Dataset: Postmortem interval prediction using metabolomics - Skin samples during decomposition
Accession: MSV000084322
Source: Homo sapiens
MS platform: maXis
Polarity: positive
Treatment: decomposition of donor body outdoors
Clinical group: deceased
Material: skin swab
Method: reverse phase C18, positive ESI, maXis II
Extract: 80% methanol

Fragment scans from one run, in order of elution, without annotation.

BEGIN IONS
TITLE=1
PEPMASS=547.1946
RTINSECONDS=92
230.0455 8
233.0378 10
233.0699 20
337.0518 50
337.1030 100
338.1168 7
338.3727 5
339.1045 5
387.2013 9
471.0723 5
END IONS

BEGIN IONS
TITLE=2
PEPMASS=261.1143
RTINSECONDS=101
82.2195 100
198.0857 100
END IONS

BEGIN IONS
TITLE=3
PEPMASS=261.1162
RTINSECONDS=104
160.9198 100
END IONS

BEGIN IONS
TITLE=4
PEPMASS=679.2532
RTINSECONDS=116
337.0486 5
337.1047 59
338.0270 6
338.0515 6
338.1134 16
339.1164 9
365.0312 9
365.0624 7
365.1349 100
366.1342 33
END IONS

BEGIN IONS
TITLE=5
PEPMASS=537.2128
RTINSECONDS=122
190.1311 13
203.1168 14
223.0790 15
223.1370 14
302.0898 13
303.1024 18
308.1210 13
337.0141 15
337.1015 100
338.1193 16
END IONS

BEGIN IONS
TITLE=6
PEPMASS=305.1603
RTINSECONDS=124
156.0908 4
239.0042 6
268.0133 8
288.1028 11
300.8151 3
305.1602 100
END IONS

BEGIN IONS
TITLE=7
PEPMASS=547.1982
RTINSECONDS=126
190.1496 6
225.0747 5
229.0928 6
233.0790 34
262.0687 7
336.9625 5
337.0528 12
337.1069 100
338.1025 17
391.1554 8
END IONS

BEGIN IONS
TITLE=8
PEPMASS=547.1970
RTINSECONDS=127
185.0859 5
233.0389 6
233.0778 8
235.0983 11
283.0173 7
337.0331 7
337.1015 100
338.1033 30
339.0932 6
405.1595 6
END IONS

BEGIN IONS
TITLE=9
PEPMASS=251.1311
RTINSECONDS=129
168.9310 34
189.0480 100
211.0832 86
221.0646 69
246.8091 28
END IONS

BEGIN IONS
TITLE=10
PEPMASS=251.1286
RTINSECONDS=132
175.0290 6
201.0883 20
206.0623 12
215.0743 13
251.1274 100
END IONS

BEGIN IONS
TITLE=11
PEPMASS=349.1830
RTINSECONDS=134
153.0479 34
185.0485 45
185.0855 100
186.0781 29
206.0714 29
221.0783 48
230.1069 34
257.1393 29
330.1276 40
331.0788 47
END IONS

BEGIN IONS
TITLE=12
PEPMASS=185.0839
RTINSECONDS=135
125.0594 18
153.0413 24
179.9335 16
179.9666 13
185.0818 100
END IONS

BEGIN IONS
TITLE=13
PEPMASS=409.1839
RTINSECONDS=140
149.0584 82
241.1382 100
279.0378 95
280.9262 32
322.1628 52
350.3145 55
374.1159 80
392.2115 68
END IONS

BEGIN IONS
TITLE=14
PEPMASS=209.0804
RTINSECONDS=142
99.0469 48
149.0618 100
193.0998 60
END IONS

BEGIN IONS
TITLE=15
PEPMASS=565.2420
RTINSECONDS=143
249.0540 31
251.0824 23
251.1309 100
252.1206 43
267.0757 33
337.0590 83
337.0975 78
365.1404 52
381.0861 22
388.2191 22
END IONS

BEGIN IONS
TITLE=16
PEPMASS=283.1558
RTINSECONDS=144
95.0828 73
99.0855 100
111.0750 63
170.1302 71
192.1323 74
239.1893 66
259.0313 70
263.0952 82
265.1647 78
267.1142 52
END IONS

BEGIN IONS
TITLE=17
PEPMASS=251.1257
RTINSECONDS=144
178.0971 100
END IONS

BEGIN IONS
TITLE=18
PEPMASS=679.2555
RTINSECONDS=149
182.0661 3
284.1507 3
336.9680 2
337.0206 4
337.1060 47
338.0748 5
338.1098 12
339.1674 2
365.1360 100
366.1402 18
END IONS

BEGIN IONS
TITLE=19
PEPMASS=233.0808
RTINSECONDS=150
116.1052 31
180.9916 74
181.0748 72
186.1580 72
197.0956 100
199.1048 90
214.1102 69
END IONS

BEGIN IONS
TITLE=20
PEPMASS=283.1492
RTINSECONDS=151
153.0859 16
181.1256 18
193.1237 18
245.1915 17
247.1376 14
264.0999 22
265.1443 38
265.2561 33
266.0518 15
283.1466 100
END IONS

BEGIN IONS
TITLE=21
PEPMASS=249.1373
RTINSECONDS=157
91.0550 28
111.0825 31
124.1174 23
167.1066 29
173.0613 23
188.1440 20
213.1131 50
214.1071 44
231.1210 100
232.1217 35
END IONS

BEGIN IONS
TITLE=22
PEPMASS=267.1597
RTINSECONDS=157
99.0465 95
135.0754 62
161.0335 60
190.1259 59
195.1008 58
213.1073 83
214.1122 59
231.1344 97
249.0715 66
249.1201 100
END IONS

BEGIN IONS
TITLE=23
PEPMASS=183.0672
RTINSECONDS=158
92.0505 11
93.0581 12
95.0453 14
95.0608 10
116.0046 13
123.0484 35
140.0545 11
155.0694 31
159.9635 14
183.0670 100
END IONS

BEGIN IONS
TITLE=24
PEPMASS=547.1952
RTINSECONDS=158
168.0768 5
181.0355 6
233.0771 11
234.0860 8
337.1066 100
338.0662 6
338.1051 21
365.1401 6
371.1266 5
371.1589 10
END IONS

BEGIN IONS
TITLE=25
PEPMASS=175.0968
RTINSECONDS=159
83.0859 17
93.0696 9
97.0695 6
108.0346 8
114.0550 11
114.1305 7
129.0808 10
157.0778 10
158.1000 7
175.0991 100
END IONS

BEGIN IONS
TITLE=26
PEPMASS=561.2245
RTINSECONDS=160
198.0800 21
231.0675 24
243.1251 21
249.1046 33
331.1550 28
337.1058 100
338.1196 27
387.1118 42
493.1296 24
524.1544 22
END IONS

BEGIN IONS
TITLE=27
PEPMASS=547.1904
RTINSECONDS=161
111.0439 6
161.0994 6
164.1049 6
180.1130 6
233.0813 14
251.0857 6
262.1047 6
337.1038 100
338.1150 22
545.2266 7
END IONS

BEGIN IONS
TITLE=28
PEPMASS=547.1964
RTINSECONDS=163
233.0697 13
249.0993 4
251.0970 4
265.0403 4
320.1531 4
321.1300 5
337.0175 5
337.1052 100
338.1121 16
365.1431 5
END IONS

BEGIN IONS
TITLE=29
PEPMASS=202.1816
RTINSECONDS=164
87.0388 13
119.0858 13
143.0691 14
143.1037 19
154.0923 13
173.0641 5
178.9780 7
184.1331 100
185.1324 15
202.1843 59
END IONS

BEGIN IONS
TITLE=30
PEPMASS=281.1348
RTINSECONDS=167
106.8808 9
109.1040 7
181.1593 12
185.0441 10
197.0071 15
255.0833 7
262.2291 8
265.1026 7
265.1522 14
281.1384 100
END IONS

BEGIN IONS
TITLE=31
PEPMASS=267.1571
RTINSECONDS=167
164.9886 4
231.0396 3
237.1187 3
248.1371 3
249.0849 6
249.1144 20
250.1722 3
265.1014 5
265.1436 3
267.1554 100
END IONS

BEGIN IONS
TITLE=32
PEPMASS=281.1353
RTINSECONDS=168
123.0425 15
143.0959 21
159.0813 14
183.1020 26
201.1082 16
205.1310 13
207.0717 14
207.1111 21
265.1558 16
281.1359 100
END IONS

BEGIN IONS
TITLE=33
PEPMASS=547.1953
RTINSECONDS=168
174.9536 7
209.1010 9
233.0842 14
267.1482 8
322.1270 7
337.1044 100
338.0471 8
338.1111 24
427.2269 7
545.1350 7
END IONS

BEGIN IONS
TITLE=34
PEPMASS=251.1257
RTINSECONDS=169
93.0706 48
145.0902 22
160.0843 26
190.0843 18
204.1318 20
217.9048 24
235.1523 27
235.1739 32
237.0251 18
251.1277 100
END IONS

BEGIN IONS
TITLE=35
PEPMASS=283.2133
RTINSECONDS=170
112.0900 82
113.0614 33
123.0393 100
155.0548 35
195.0646 39
225.1122 40
238.1478 31
240.2796 29
247.1320 36
265.2508 35
END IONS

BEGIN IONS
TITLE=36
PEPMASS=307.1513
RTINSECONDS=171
125.0991 67
168.1127 72
181.0453 100
219.0141 65
241.1109 68
250.1129 68
288.1595 79
305.0934 64
305.1369 68
305.2488 67
END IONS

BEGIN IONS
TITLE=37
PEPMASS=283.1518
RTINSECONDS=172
79.0542 23
112.0803 20
123.0473 23
181.0498 44
215.0246 22
225.1111 24
263.1251 23
265.1433 24
265.2522 35
283.1477 100
END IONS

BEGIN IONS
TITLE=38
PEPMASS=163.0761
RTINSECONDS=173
104.9626 21
105.0342 100
106.0391 35
110.8765 32
131.0456 29
END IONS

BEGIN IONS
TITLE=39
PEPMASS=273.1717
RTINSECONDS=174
155.0340 23
179.1165 25
193.1246 26
201.0851 25
221.1237 26
237.0856 22
237.1143 29
255.1301 21
257.1372 22
273.1701 100
END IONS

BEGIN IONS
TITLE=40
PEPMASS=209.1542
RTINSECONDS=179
99.0363 62
100.0548 49
121.0667 49
123.0812 56
128.0760 47
149.0597 100
167.1461 42
179.0509 32
END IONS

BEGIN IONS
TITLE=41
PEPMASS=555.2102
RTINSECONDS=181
163.0757 38
181.0458 63
181.0846 100
199.0672 28
285.1311 28
287.0418 27
337.0855 30
405.1821 33
423.2026 34
429.1946 33
END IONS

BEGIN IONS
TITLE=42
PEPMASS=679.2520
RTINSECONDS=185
181.0506 5
301.0981 5
337.1049 35
338.1113 11
361.1252 5
363.1393 6
365.1354 100
366.1401 18
367.1514 6
489.1962 6
END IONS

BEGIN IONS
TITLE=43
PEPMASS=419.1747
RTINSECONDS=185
173.0574 19
205.0746 17
217.0826 15
233.0357 17
233.0795 100
247.0858 13
265.0907 21
282.2259 14
383.1557 37
401.1809 99
END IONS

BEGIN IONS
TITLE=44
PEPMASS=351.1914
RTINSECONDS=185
150.0735 74
173.0757 67
175.1188 88
187.1035 61
209.1297 74
249.1210 80
317.1211 63
335.1269 88
349.1177 100
349.1838 72
END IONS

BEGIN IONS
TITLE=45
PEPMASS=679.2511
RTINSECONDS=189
337.1048 58
338.1124 9
365.0493 4
365.1383 100
366.1359 14
367.1619 3
410.2258 3
END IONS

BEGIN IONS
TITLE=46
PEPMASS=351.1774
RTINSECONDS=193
143.0875 12
177.0921 13
237.1166 20
241.0764 19
248.1335 15
249.1430 14
287.1402 13
349.1536 14
349.2120 23
351.1750 100
END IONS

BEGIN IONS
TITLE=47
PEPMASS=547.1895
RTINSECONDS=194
181.0502 3
233.0777 14
235.0970 3
259.0618 3
335.1816 4
337.1049 100
338.1078 15
339.0950 3
365.1230 2
544.2704 3
END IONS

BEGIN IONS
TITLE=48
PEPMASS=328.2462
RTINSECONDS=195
86.0960 12
99.0447 11
141.0597 11
184.1318 12
267.1796 13
268.2322 16
270.2084 12
310.2241 11
326.2025 19
328.2473 100
END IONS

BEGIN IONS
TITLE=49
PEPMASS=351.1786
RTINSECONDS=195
101.0617 13
165.0577 19
165.0889 15
168.0949 15
250.1455 14
285.1214 16
297.1466 14
335.2177 30
349.2016 24
351.1792 100
END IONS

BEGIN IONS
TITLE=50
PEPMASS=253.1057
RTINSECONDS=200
135.0812 37
179.0752 49
183.0873 40
191.1475 55
195.1478 48
211.1100 49
219.1072 40
235.0896 100
237.1938 37
247.0847 76
END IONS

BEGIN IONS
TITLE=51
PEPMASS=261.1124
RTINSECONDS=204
119.0931 23
133.1012 18
137.1017 25
184.1082 19
200.2023 19
203.0363 29
209.1468 24
242.1826 16
242.2078 17
261.1103 100
END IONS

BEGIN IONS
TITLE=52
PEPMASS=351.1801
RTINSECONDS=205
235.0936 43
286.2193 29
293.1443 21
314.1977 13
332.2223 46
333.2312 21
335.1555 14
349.1676 18
349.2007 22
351.1818 100
END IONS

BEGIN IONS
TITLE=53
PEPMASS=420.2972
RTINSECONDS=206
156.0830 13
229.1402 40
237.0483 11
249.1076 13
285.0998 13
306.1639 14
367.1708 12
403.2110 12
418.2280 18
420.3000 100
END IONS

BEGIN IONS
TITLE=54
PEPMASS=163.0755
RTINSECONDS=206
95.0392 12
105.0084 5
105.0369 15
131.0496 13
131.9258 5
163.0724 100
END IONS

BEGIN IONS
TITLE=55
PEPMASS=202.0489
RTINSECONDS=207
87.0364 12
87.0701 6
99.0482 13
183.0808 8
184.0933 6
187.1396 4
202.0506 100
END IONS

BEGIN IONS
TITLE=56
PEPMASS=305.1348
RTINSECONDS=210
111.0807 6
154.1217 6
212.9826 7
265.0964 12
283.0363 7
285.1300 10
285.1965 7
297.2293 7
303.1830 10
305.1347 100
END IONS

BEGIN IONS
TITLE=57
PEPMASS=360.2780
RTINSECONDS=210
109.0672 10
163.0750 100
164.0805 33
174.1534 14
241.1660 9
246.1654 12
283.1406 10
309.1751 9
358.2677 9
360.2744 67
END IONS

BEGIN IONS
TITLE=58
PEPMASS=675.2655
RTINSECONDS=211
137.0639 7
169.0546 7
295.0893 8
313.0889 16
335.1930 11
337.0536 12
337.1012 42
343.1515 8
361.1711 9
365.1356 100
END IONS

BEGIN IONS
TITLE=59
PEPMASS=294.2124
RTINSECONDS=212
151.1215 31
153.0968 25
163.0623 24
163.1158 34
234.1826 42
275.1940 25
276.1907 33
277.1783 28
277.2136 33
294.2117 100
END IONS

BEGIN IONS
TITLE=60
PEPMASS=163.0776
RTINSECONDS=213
105.0345 100
106.0410 14
END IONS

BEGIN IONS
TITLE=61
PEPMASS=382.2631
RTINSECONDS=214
127.1162 7
290.1817 9
290.2126 30
291.2057 9
308.2231 8
309.2252 12
347.2696 11
380.1848 15
380.2331 7
382.2603 100
END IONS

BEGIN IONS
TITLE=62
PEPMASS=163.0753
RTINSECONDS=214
105.0346 51
145.0570 14
163.0729 100
END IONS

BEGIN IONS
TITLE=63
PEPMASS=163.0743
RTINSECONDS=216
104.9910 6
105.0394 61
106.0370 14
131.0418 14
139.0010 12
140.0006 21
145.0669 12
163.0718 100
END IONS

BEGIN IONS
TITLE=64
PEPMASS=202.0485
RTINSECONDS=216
125.0639 5
142.1633 11
160.0217 19
167.1370 3
202.0487 100
END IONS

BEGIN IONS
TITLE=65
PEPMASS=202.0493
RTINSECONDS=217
141.0978 14
202.0494 100
END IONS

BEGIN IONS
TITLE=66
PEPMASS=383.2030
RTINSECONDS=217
123.0448 55
172.0670 40
184.0824 34
332.2198 31
360.2334 29
363.2195 32
366.2253 45
381.1865 100
381.2263 44
381.2817 37
END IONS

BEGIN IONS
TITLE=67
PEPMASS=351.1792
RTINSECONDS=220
149.0629 31
167.1094 27
181.0522 26
201.0489 38
201.0668 32
211.1420 43
333.2724 28
349.1389 99
349.1718 61
349.1927 100
END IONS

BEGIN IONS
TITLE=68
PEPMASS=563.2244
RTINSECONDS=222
197.0115 7
246.9626 6
249.1124 11
250.1100 6
289.1547 6
337.1039 100
338.1111 33
339.1292 6
468.3037 7
561.3443 6
END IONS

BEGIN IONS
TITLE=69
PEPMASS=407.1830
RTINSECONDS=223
98.0311 72
121.1031 81
135.1190 66
172.1297 76
233.0642 97
233.0857 67
234.0844 67
235.1361 100
237.1091 88
391.2057 72
END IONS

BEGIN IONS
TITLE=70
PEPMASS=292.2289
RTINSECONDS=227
99.0818 19
161.1059 21
175.0918 16
179.1408 17
197.0938 19
257.1564 17
274.2166 20
275.1539 21
290.1975 20
292.2314 100
END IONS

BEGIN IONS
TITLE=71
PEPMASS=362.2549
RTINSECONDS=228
105.0347 28
163.0320 17
163.0766 100
172.1254 15
181.0453 23
187.1329 25
196.1259 17
214.1397 14
244.1527 52
362.2520 84
END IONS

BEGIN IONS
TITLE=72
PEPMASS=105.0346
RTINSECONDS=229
77.2403 3
105.0336 100
END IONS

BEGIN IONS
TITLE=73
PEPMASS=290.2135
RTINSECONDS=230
205.0755 9
229.1969 12
231.1771 12
241.0151 10
242.1818 12
244.0267 13
267.1292 9
270.2081 10
272.1999 10
290.2169 100
END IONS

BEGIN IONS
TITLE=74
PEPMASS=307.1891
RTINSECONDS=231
95.0839 38
101.1362 28
107.0904 30
163.1596 28
204.1369 29
271.1537 32
289.1046 37
289.1530 28
291.1917 80
307.1935 100
END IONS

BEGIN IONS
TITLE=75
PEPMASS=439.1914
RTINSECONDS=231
184.1002 25
266.1404 27
269.1919 42
369.0944 27
379.2137 44
437.1871 30
437.2080 46
437.2493 62
437.2802 100
439.1975 100
END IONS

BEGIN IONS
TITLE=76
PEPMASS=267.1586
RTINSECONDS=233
95.0506 73
137.0294 90
169.0963 87
170.0815 100
173.1277 79
213.0830 82
227.0394 76
249.1691 58
249.1972 56
251.1435 70
END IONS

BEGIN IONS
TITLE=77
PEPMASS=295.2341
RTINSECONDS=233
163.1103 36
181.1330 61
209.1174 60
210.1177 41
235.1717 43
277.2154 37
279.1014 47
291.1159 69
293.1708 51
295.2308 100
END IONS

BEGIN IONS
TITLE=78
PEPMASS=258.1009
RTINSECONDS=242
105.0355 72
106.0394 11
160.9893 29
163.0739 90
164.0792 100
191.0579 10
197.0081 26
215.0180 27
240.1262 23
258.1010 55
END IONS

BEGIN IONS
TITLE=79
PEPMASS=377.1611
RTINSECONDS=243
105.0336 19
179.0021 29
203.1441 21
204.1362 20
215.0255 35
258.1024 100
313.0907 24
357.2142 23
375.2096 20
377.1605 20
END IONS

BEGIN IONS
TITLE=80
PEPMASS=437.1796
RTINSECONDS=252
99.0826 21
128.0689 22
175.1139 21
191.1335 21
229.1486 20
265.1336 35
270.2251 26
281.2136 21
435.2328 100
435.2781 54
END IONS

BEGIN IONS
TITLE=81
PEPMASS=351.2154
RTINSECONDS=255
163.0812 5
232.1253 6
269.1636 4
270.1926 4
281.1885 4
303.1595 5
334.3082 5
349.1617 12
349.1960 14
351.2115 100
END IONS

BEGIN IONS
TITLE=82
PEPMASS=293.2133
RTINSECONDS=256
91.0505 32
123.0742 35
125.0986 39
151.1125 34
235.1116 51
235.1327 67
247.0953 33
265.2126 33
275.2072 62
293.2169 100
END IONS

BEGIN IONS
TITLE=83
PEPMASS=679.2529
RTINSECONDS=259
253.1727 3
337.1051 58
338.1103 14
351.2146 5
365.0565 3
365.1373 100
366.1395 27
367.1501 4
385.1908 5
471.1960 7
END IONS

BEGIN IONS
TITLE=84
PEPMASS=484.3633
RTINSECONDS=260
172.1348 45
173.1398 54
233.0807 61
280.2283 100
295.2280 86
298.2335 71
481.2392 50
481.3712 59
482.3382 71
482.3617 77
END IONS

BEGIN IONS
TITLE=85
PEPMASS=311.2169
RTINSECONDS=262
91.0424 27
189.1134 35
247.2055 34
275.1988 38
277.1799 30
277.2240 23
291.1932 22
293.1718 36
293.2118 100
309.1223 28
END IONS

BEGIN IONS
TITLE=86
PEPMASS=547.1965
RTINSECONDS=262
135.1161 3
233.0761 27
234.0768 4
261.1097 4
337.1060 100
338.1086 10
343.1183 3
544.3686 4
545.2892 3
545.3245 6
END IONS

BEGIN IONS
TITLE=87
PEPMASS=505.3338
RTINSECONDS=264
99.0470 44
157.1116 62
183.1319 49
189.1355 39
230.1039 39
261.1154 43
267.1593 67
469.2501 40
502.3751 53
503.2709 100
END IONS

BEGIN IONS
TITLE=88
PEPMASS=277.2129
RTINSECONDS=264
100.0734 54
105.0275 62
121.1039 52
133.1053 77
147.0885 95
157.0797 73
187.0974 62
233.1335 95
268.0536 60
275.2052 100
END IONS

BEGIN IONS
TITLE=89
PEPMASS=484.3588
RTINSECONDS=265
167.1101 100
227.1312 61
277.1807 55
294.2406 80
295.1924 63
295.2456 54
296.2516 72
298.2404 81
451.2782 54
466.3511 61
END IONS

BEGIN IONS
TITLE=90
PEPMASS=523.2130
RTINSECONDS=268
143.1037 9
201.1309 9
343.1563 9
403.1693 11
463.1928 17
464.1955 8
521.2555 9
521.3145 9
521.3627 15
523.2159 100
END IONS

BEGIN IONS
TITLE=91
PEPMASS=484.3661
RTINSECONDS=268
295.1953 40
301.0848 53
324.2176 43
336.2464 40
466.3423 50
468.2335 50
470.2193 58
481.2511 38
482.2788 100
482.3560 41
END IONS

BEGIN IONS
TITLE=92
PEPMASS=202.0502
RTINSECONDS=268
101.0205 9
101.0414 9
118.8907 3
185.1177 11
202.0488 100
END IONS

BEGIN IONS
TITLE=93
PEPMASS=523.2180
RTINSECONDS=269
143.0840 6
167.0698 11
201.1283 16
403.1315 9
403.1821 13
463.1765 11
464.2018 7
521.2889 16
521.3366 13
523.2128 100
END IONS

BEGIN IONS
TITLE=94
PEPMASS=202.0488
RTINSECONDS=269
96.0545 11
202.0510 100
END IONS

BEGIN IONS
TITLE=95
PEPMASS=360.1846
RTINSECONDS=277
105.0351 36
163.0760 100
164.0796 21
179.1405 7
193.0495 29
201.1036 8
227.1261 12
261.2206 7
296.2446 7
341.2408 10
END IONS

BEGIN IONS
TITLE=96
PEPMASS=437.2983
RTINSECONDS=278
163.0797 9
205.1588 6
213.1498 6
225.1057 6
419.2908 7
420.0590 6
435.1570 7
435.1887 6
435.2467 27
437.2963 100
END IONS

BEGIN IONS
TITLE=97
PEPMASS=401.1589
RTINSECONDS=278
149.1331 53
163.0784 84
197.0208 58
214.2169 90
215.1690 60
249.0500 58
373.2191 55
399.2567 100
399.2956 74
399.3138 68
END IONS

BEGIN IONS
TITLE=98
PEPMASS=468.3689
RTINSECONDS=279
154.1218 8
172.1341 18
213.0800 6
246.0780 7
261.1041 29
327.2224 6
328.2149 7
340.2430 7
466.3092 16
468.3665 100
END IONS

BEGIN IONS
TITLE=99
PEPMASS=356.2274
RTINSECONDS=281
95.0836 39
161.1014 54
177.0803 41
183.1597 39
225.1092 46
236.1064 59
277.2100 51
310.2399 42
354.0060 43
354.0970 100
END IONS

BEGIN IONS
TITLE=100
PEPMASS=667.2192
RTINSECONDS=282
179.1043 9
337.1056 100
338.1057 22
351.2027 9
353.0964 80
353.1870 12
354.1114 10
365.1411 10
549.2280 9
609.2582 12
END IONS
